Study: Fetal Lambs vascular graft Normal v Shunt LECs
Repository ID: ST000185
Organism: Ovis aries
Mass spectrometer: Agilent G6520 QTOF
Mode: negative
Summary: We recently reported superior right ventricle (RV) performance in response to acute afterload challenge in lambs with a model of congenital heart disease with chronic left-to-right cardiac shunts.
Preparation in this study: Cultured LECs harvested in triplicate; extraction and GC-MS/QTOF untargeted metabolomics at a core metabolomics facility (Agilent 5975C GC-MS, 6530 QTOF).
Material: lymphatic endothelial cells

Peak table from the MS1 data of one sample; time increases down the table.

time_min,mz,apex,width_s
5.44,138.869,8.7e2,137
5.46,249.149,1.1e3,6
5.47,254.904,1.4e3,8
5.47,180.861,8.8e2,52
5.49,293.185,1.3e3,13
5.49,202.031,9.6e2,19
5.49,189.004,8.7e2,7
5.49,235.182,8.5e2,13
5.51,424.840,1.2e3,28
5.51,985.001,9.2e2,13
5.51,138.942,8.7e2,34
5.52,202.990,1.5e3,15
5.52,186.967,1.2e3,57
5.52,194.986,1.0e3,9
5.52,161.002,9.1e2,31
5.52,396.842,9.0e2,41
5.54,330.988,8.1e2,12
5.56,438.858,1.0e3,6
5.56,286.975,8.2e2,16
5.57,278.943,9.7e2,9
5.57,394.846,9.1e2,21
5.59,192.886,1.1e3,6
5.59,249.150,9.9e2,6
5.59,156.957,8.5e2,12
5.62,881.024,1.4e3,34
5.62,180.993,1.2e3,10
5.62,235.178,9.5e2,8
5.62,350.846,8.8e2,44
5.64,187.007,1.6e3,67
5.64,984.989,9.3e2,10
5.64,443.256,8.3e2,18
5.64,482.935,8.2e2,8
5.66,293.183,1.4e3,16
5.66,335.219,8.1e2,25
5.67,445.208,8.4e2,9
5.67,277.200,8.3e2,9
5.69,201.114,1.5e3,22
5.69,194.986,8.5e2,14
5.71,208.070,1.2e3,45
5.72,184.961,1.1e3,25
5.72,438.856,1.1e3,27
5.72,330.978,9.3e2,35
5.72,418.883,9.0e2,26
5.72,262.931,8.1e2,89
5.74,194.887,1.5e3,7
5.74,216.925,1.2e3,27
5.74,269.245,1.1e3,22
5.74,432.895,8.9e2,23
5.74,420.868,8.6e2,19
5.74,486.938,8.4e2,37
5.77,247.054,1.5e3,24
5.77,176.983,8.1e2,11
5.79,969.011,1.3e3,10
5.79,203.017,1.2e3,15
5.81,138.019,1.5e3,49
5.81,1040.037,1.3e3,92
5.81,201.111,1.3e3,31
5.81,165.000,1.2e3,27
5.81,278.942,1.1e3,25
5.81,351.227,8.1e2,18
5.82,192.883,1.3e3,13
5.82,130.992,1.3e3,124
5.82,230.988,1.0e3,10
5.82,484.947,9.5e2,10
5.84,323.013,1.2e3,22
5.86,188.943,1.1e3,10
5.86,286.971,8.8e2,8
5.87,185.153,1.2e3,19
5.87,177.039,1.1e3,16
5.87,434.881,9.0e2,9
5.87,295.228,8.9e2,18
5.87,544.966,8.8e2,22
5.87,220.924,8.3e2,8
5.89,277.205,1.1e3,13
5.91,285.097,1.5e3,9
5.91,396.214,1.1e3,21
5.92,313.186,1.5e3,20
5.92,436.858,1.3e3,19
5.92,412.838,1.1e3,14
5.92,396.845,9.6e2,26
5.92,253.024,8.3e2,15
5.94,194.889,1.3e3,6
5.94,297.244,9.0e2,16
5.94,155.945,8.6e2,13
5.96,249.155,1.1e3,10
5.96,402.977,8.9e2,12
5.97,196.877,1.1e3,10
6.01,422.850,1.0e3,17
6.02,192.884,1.2e3,14
6.02,365.019,1.0e3,49
6.02,440.853,9.1e2,53
6.02,208.008,9.1e2,20
6.02,174.957,8.7e2,7
6.04,247.053,1.4e3,14
6.04,434.873,9.5e2,13
6.04,330.975,8.3e2,13
6.04,209.008,8.1e2,13
6.05,706.993,1.6e3,281
6.05,155.948,8.4e2,27
6.05,498.879,8.4e2,26
6.05,352.853,8.1e2,10
6.05,161.002,8.0e2,50
6.07,216.923,1.5e3,18
6.07,293.183,1.3e3,11
6.07,156.952,1.2e3,40
6.07,203.017,1.1e3,13
6.09,444.931,8.3e2,11
6.09,269.248,8.1e2,4
6.10,235.180,9.4e2,29
6.12,544.963,9.2e2,27
6.12,486.942,8.8e2,25
6.14,194.986,9.5e2,16
6.14,202.034,9.4e2,5
6.15,285.097,1.5e3,9
6.15,424.836,1.3e3,15
6.15,138.942,1.1e3,106
6.15,241.972,9.1e2,69
6.17,408.858,1.3e3,30
6.17,172.829,9.2e2,56
6.19,438.854,1.1e3,15
6.19,323.006,1.0e3,4
6.19,255.027,8.8e2,7
6.19,361.009,8.8e2,14
6.20,247.057,1.5e3,11
6.20,249.151,9.9e2,16
6.20,342.959,9.9e2,41
6.20,253.023,9.7e2,16
6.22,208.934,9.2e2,21
6.22,894.945,8.2e2,22
6.24,121.030,1.3e3,11
6.24,844.947,8.5e2,33
6.24,271.170,8.4e2,19
6.25,230.982,1.2e3,22
6.25,188.013,8.3e2,5
6.27,295.227,1.1e3,15
6.27,297.246,1.0e3,14
6.27,277.205,1.0e3,11
6.29,412.840,1.0e3,13
6.29,424.844,9.6e2,7
6.29,174.959,9.3e2,9
6.30,280.236,1.4e3,105
6.30,276.947,1.4e3,88
6.30,173.958,1.1e3,69
6.30,152.036,9.9e2,120
6.30,420.864,8.8e2,31
6.30,258.922,8.0e2,7
6.32,408.864,1.3e3,7
6.32,177.040,1.0e3,14
6.34,180.997,1.2e3,35
6.35,285.099,1.4e3,14
6.37,194.888,1.4e3,8
6.39,482.938,1.0e3,15
6.40,252.902,1.4e3,68
6.42,177.042,1.2e3,38
6.42,412.841,1.1e3,43
6.42,335.223,1.0e3,38
6.42,249.150,9.6e2,5
6.42,418.883,8.2e2,34
6.42,313.178,8.1e2,10
6.44,406.864,8.9e2,21
6.44,226.952,8.8e2,22
6.45,256.898,9.9e2,34
6.45,371.911,8.0e2,19
6.47,194.892,1.5e3,10
6.47,192.881,1.3e3,20
6.47,420.873,9.7e2,11
6.47,134.976,8.4e2,39
6.47,396.217,8.3e2,72
6.47,434.880,8.1e2,17
6.49,188.941,1.5e3,48
6.49,208.935,9.9e2,9
6.49,286.973,9.4e2,16
6.50,194.935,1.4e3,16
6.50,160.916,9.6e2,14
6.50,295.229,9.4e2,9
6.50,396.845,8.8e2,11
6.50,255.025,8.5e2,21
6.52,247.055,1.6e3,21
6.52,186.966,1.1e3,10
6.52,424.841,9.0e2,20
6.52,470.888,8.6e2,22
6.52,297.242,8.5e2,38
6.52,249.153,8.4e2,22
6.54,286.976,9.9e2,19
6.54,210.925,8.6e2,8
6.54,330.981,8.5e2,21
6.54,168.835,8.0e2,50
6.55,241.216,1.5e3,117
6.55,174.956,1.1e3,14
6.55,158.125,9.9e2,14
6.55,258.920,8.8e2,8
6.55,484.932,8.4e2,13
6.55,263.991,8.4e2,14
6.57,165.001,1.3e3,34
6.57,293.186,1.1e3,32
6.59,177.039,1.2e3,12
6.59,438.858,1.2e3,32
6.59,185.152,1.1e3,99
6.59,544.965,1.1e3,43
6.59,361.011,1.0e3,18
6.60,402.976,9.6e2,32
6.60,222.024,8.0e2,15
6.62,881.025,1.2e3,38
6.62,202.030,1.1e3,32
6.62,170.832,9.3e2,73
6.62,241.971,8.1e2,17
6.64,406.865,1.1e3,78
6.65,249.975,1.2e3,41
6.65,181.002,1.1e3,19
6.65,269.245,1.0e3,13
6.65,486.946,9.2e2,10
6.67,277.202,1.0e3,7
6.67,361.005,9.8e2,15
6.70,247.058,1.6e3,8
6.70,434.880,9.4e2,15
6.72,280.992,1.4e3,22
6.72,984.994,1.2e3,78
6.72,161.003,8.5e2,15
6.74,339.198,1.1e3,18
6.74,406.862,9.3e2,13
6.75,196.877,1.3e3,45
6.77,484.938,9.6e2,26
6.79,351.228,1.1e3,62
6.79,420.870,8.9e2,19
6.79,426.834,8.0e2,12
6.82,164.999,1.4e3,8
6.82,158.126,1.1e3,27
6.84,202.028,1.2e3,20
6.84,156.951,1.0e3,23
6.84,220.921,9.8e2,13
6.84,422.851,8.4e2,8
6.85,323.006,1.4e3,11
6.85,436.865,1.3e3,68
6.85,278.944,1.3e3,69
6.85,440.858,8.9e2,20
6.85,783.003,8.5e2,61
6.87,98.951,1.1e3,76
6.87,262.932,8.5e2,46
6.89,203.018,1.3e3,8
6.89,280.938,9.1e2,8
6.89,223.021,8.8e2,26
6.90,257.153,1.5e3,37
6.90,230.983,1.2e3,9
6.90,196.879,1.2e3,12
6.90,249.976,1.1e3,5
6.90,186.969,1.1e3,8
6.90,256.903,9.4e2,11
6.90,363.008,9.0e2,34
6.92,297.151,9.0e2,29
6.94,252.902,1.2e3,16
6.94,295.228,1.2e3,28
6.94,186.966,1.1e3,18
6.94,138.018,1.0e3,10
6.94,143.019,8.7e2,24
6.94,470.900,8.3e2,16
6.95,208.070,1.5e3,71
6.95,180.996,1.2e3,11
6.97,280.235,1.5e3,53
6.97,121.033,1.5e3,22
6.97,882.997,1.3e3,203
6.97,691.975,1.3e3,249
6.97,352.852,1.0e3,19
6.97,1161.971,9.9e2,53
6.97,136.871,9.2e2,62
6.99,194.888,1.6e3,10
6.99,208.932,9.1e2,47
6.99,297.244,8.9e2,27
7.00,408.860,1.5e3,91
7.00,339.197,1.1e3,18
7.00,396.845,9.0e2,15
7.00,286.975,9.0e2,10
7.02,247.054,1.5e3,20
7.02,138.019,1.2e3,76
7.02,161.002,8.8e2,35
7.04,184.961,1.3e3,118
7.04,445.185,1.2e3,24
7.04,241.214,1.2e3,14
7.04,194.988,1.0e3,21
7.04,170.833,9.8e2,43
7.04,297.155,8.5e2,6
7.05,436.861,1.4e3,24
7.05,361.010,1.2e3,15
7.05,253.026,9.1e2,14
7.05,365.022,9.1e2,5
7.07,176.986,1.2e3,87
7.07,866.996,1.0e3,7
7.07,420.865,9.2e2,29
7.07,335.222,9.0e2,51
7.07,156.949,8.6e2,6
7.09,278.948,1.2e3,7
7.09,277.207,1.2e3,12
7.09,402.976,8.8e2,13
7.09,336.898,8.6e2,11
7.10,243.968,1.5e3,222
7.10,188.939,1.2e3,21
7.10,160.915,8.0e2,45
7.12,297.247,8.7e2,10
7.14,174.956,1.4e3,45
7.14,258.922,9.1e2,20
7.15,173.959,1.1e3,84
7.15,255.026,9.5e2,7
7.17,121.030,1.4e3,9
7.17,196.874,1.3e3,12
7.17,165.003,1.2e3,16
7.17,280.939,9.1e2,12
7.17,486.943,9.0e2,44
7.17,330.981,8.9e2,12
7.17,422.857,8.9e2,8
7.19,958.977,1.3e3,50
7.19,293.186,1.3e3,20
7.19,424.841,1.0e3,39
7.20,286.972,1.2e3,13
7.20,486.937,1.1e3,26
7.20,297.152,1.0e3,46
7.20,194.984,9.7e2,10
7.20,418.886,9.1e2,9
7.20,1176.238,8.4e2,26
7.22,230.987,1.4e3,29
7.22,323.011,1.3e3,61
7.24,280.983,1.3e3,7
7.24,196.880,1.2e3,11
7.25,222.026,8.8e2,51
7.25,336.898,8.7e2,28
7.25,172.830,8.2e2,33
7.25,542.968,8.2e2,16
7.27,297.241,8.4e2,9
7.29,285.038,9.9e2,19
7.29,448.889,8.6e2,20
7.30,165.000,1.4e3,21
7.30,412.842,1.0e3,11
7.30,180.996,1.0e3,13
7.32,445.188,1.2e3,15
7.32,156.953,1.0e3,29
7.32,482.941,9.3e2,11
7.32,352.851,8.5e2,17
7.32,386.822,8.2e2,9
7.34,280.996,1.3e3,11
7.34,402.971,9.7e2,15
7.35,110.976,1.5e3,16
7.35,202.030,1.2e3,50
7.35,194.983,9.9e2,13
7.37,177.041,1.4e3,93
7.37,223.022,9.1e2,41
7.37,176.929,8.8e2,62
7.39,255.025,8.9e2,19
7.40,807.990,1.2e3,122
7.40,342.960,9.9e2,76
7.40,430.907,8.4e2,24
7.40,396.846,8.3e2,10
7.42,339.200,1.3e3,47
7.42,258.919,1.1e3,26
7.42,208.934,8.7e2,16
7.44,218.925,1.4e3,49
7.44,363.009,8.0e2,26
7.45,414.834,9.5e2,5
7.47,188.939,1.6e3,17
7.47,203.001,1.4e3,8
7.47,278.944,1.4e3,61
7.47,253.026,9.6e2,7
7.49,1042.032,8.7e2,184
7.50,285.037,1.1e3,9
7.50,361.004,1.1e3,12
7.50,174.951,8.4e2,7
7.52,277.202,1.4e3,20
7.52,158.919,1.0e3,122
7.52,286.976,9.9e2,23
7.52,220.924,8.7e2,27
7.52,440.856,8.6e2,28
7.54,706.993,1.4e3,36
7.54,402.970,9.1e2,6
7.54,270.213,8.8e2,9
7.54,226.954,8.6e2,68
7.55,445.197,1.3e3,15
7.55,230.987,1.2e3,39
7.55,290.971,8.3e2,16
7.57,196.876,1.2e3,13
7.57,445.188,1.1e3,8
7.57,855.979,1.0e3,206
7.57,187.095,9.3e2,35
7.57,396.218,8.1e2,21
7.59,438.854,1.4e3,27
7.59,984.994,1.1e3,46
7.59,420.871,8.1e2,14
7.60,323.009,1.4e3,10
7.60,1008.029,1.3e3,181
7.60,432.899,9.2e2,43
7.60,330.977,9.0e2,14
7.60,250.015,8.5e2,22
7.62,280.984,1.2e3,10
7.62,440.852,1.0e3,22
7.62,297.243,9.6e2,34
7.62,1016.990,9.3e2,129
7.62,402.978,8.9e2,12
7.62,396.843,8.6e2,38
7.64,249.150,1.0e3,9
7.64,352.854,8.9e2,6
7.64,783.001,8.6e2,45
7.64,363.009,8.2e2,15
7.65,192.883,1.5e3,50
7.65,344.974,9.0e2,14
